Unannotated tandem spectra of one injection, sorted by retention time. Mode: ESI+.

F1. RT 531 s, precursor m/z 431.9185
104.8733 166
158.9647 180
226.9504 999
227.9581 132
227.9915 135
231.8694 126
311.2951 166
429.3249 123
430.2946 143
430.3800 137

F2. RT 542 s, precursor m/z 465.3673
86.9028 134
130.0600 115
158.9654 109
261.1202 131
293.0708 137
303.7699 144
423.1664 153
463.1859 178
463.2801 231
465.3703 999

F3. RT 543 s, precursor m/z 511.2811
142.9389 999
204.2598 170
306.2236 222
338.1842 166
379.9725 166
441.3047 212
474.3156 170
508.2606 163
508.3908 166
509.6570 267

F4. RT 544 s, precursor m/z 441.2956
129.0586 229
260.8499 277
371.1687 311
373.2328 268
375.0228 244
409.2679 268
438.5174 287
439.1381 301
439.3335 244
441.2998 999

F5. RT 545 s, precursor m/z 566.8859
207.8535 305
226.9505 999
294.9381 675
308.1905 325
362.9284 993
430.9143 414
433.0318 312
547.3470 267
557.3992 267
563.3732 286

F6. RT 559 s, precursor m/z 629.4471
158.9638 495
185.1372 549
214.1544 999
243.1739 684
347.2769 657
495.1982 441
598.9070 468
606.3872 522
625.9354 459
627.4999 504

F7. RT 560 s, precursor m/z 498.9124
226.9502 999
227.9644 112
257.2235 106
294.9444 202
362.9259 266
430.9187 164
471.7437 100
479.2125 98
496.3180 100
496.8240 160

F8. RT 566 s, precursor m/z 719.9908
247.9096 587
385.1777 599
446.8925 637
652.8680 587
681.4256 799
684.9678 562
699.8093 599
716.6667 599
718.4595 587
719.9878 999

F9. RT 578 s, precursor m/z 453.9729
331.2106 117
384.1845 169
409.1660 125
422.3301 195
446.9452 169
451.9663 225
452.1906 169
452.2858 229
452.3218 143
453.9674 999

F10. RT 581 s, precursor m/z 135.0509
104.8839 579
120.0788 999
121.0958 477
133.0897 193

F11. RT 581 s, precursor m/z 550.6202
95.0797 440
226.7889 494
243.9523 505
298.3488 999
325.1768 430
356.9096 419
484.8732 516
498.8964 440
503.3830 430
548.6121 494

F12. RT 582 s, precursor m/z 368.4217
151.0750 313
161.9670 268
184.8884 235
301.2123 215
329.2520 235
330.2423 235
366.1276 222
366.1809 255
366.2799 274
368.4247 999

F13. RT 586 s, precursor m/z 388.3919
179.7873 133
296.3406 141
320.8693 159
334.9785 144
345.2001 141
347.1775 119
365.7881 126
385.4235 177
386.1608 188
388.3936 999

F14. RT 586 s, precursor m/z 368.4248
164.8467 126
284.9775 115
295.2384 107
302.2075 134
314.1137 88
320.8515 104
325.1725 82
327.2250 118
366.1498 68
368.4218 999

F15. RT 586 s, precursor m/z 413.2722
226.9533 441
240.1032 382
275.1259 558
299.1497 397
326.9154 426
365.3429 617
368.7173 397
371.1698 411
411.2354 455
411.3201 999

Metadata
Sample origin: Homo sapiens
Mass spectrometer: maXis
Preparation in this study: Skin swabs extracted in 50% ethanol, analysed by LC-MS/MS on a Bruker maXis qTOF.
Run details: material: facial skin swab; time: day 1
Title: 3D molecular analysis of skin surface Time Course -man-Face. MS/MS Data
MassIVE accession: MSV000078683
